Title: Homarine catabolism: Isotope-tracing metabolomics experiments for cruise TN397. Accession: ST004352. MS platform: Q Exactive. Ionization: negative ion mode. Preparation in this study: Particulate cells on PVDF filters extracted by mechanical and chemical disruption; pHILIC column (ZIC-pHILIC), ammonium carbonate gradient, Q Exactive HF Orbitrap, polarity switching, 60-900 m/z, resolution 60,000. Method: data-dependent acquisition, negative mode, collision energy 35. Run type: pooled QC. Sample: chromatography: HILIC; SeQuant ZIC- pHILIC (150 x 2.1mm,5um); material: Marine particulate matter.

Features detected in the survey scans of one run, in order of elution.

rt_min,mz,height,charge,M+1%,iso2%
1.39,96.9087,2.1e5,-,-,-
1.39,61.0016,1.8e5,-,-,-
1.39,157.0186,9.9e4,-,-,-
1.39,96.9418,1.1e5,-,-,-
1.40,61.1151,2.5e5,-,-,-
1.40,96.7125,9.8e4,-,-,-
1.40,93.0083,2.3e5,-,-,-
1.40,169.1226,1.4e5,-,-,-
1.41,159.1266,1.2e5,-,-,-
1.41,173.0049,1.2e5,-,-,-
1.42,173.1177,2.0e5,-,-,-
1.42,82.9530,5.8e5,-,-,-
1.42,308.0482,1.4e5,-,-,-
1.42,313.1449,1.0e5,-,-,-
1.42,133.0590,9.7e4,-,-,-
1.42,221.0817,9.6e4,-,-,-
1.42,165.0913,9.1e4,-,-,-
1.43,155.1069,1.7e5,-,-,-
1.43,96.9762,1.6e5,-,-,-
1.45,90.0086,3.6e5,-,-,-
1.45,122.0349,3.1e5,-,-,-
1.45,116.0243,2.1e5,-,-,-
1.45,93.0083,2.1e5,-,-,-
1.45,175.0618,1.6e5,-,-,-
1.45,144.0558,1.6e5,-,-,-
1.45,135.0554,1.3e5,-,-,-
1.45,189.0777,1.3e5,-,-,-
1.45,161.0825,1.2e5,-,-,-
1.45,160.0509,1.1e5,-,-,-
1.45,118.0400,4.3e5,-,-,-
1.45,76.9868,2.3e5,-,-,-
1.45,146.0715,1.9e5,-,-,-
1.45,107.0369,1.4e5,-,-,-
1.45,94.0399,1.1e5,-,-,-
1.46,319.1400,3.6e5,-,-,-
1.46,351.2180,1.2e5,-,-,-
1.47,177.0914,2.9e5,-,-,-
1.47,225.0073,1.7e5,-,-,-
1.47,97.0100,2.2e5,-,-,-
1.48,96.9088,3.4e5,-,-,-
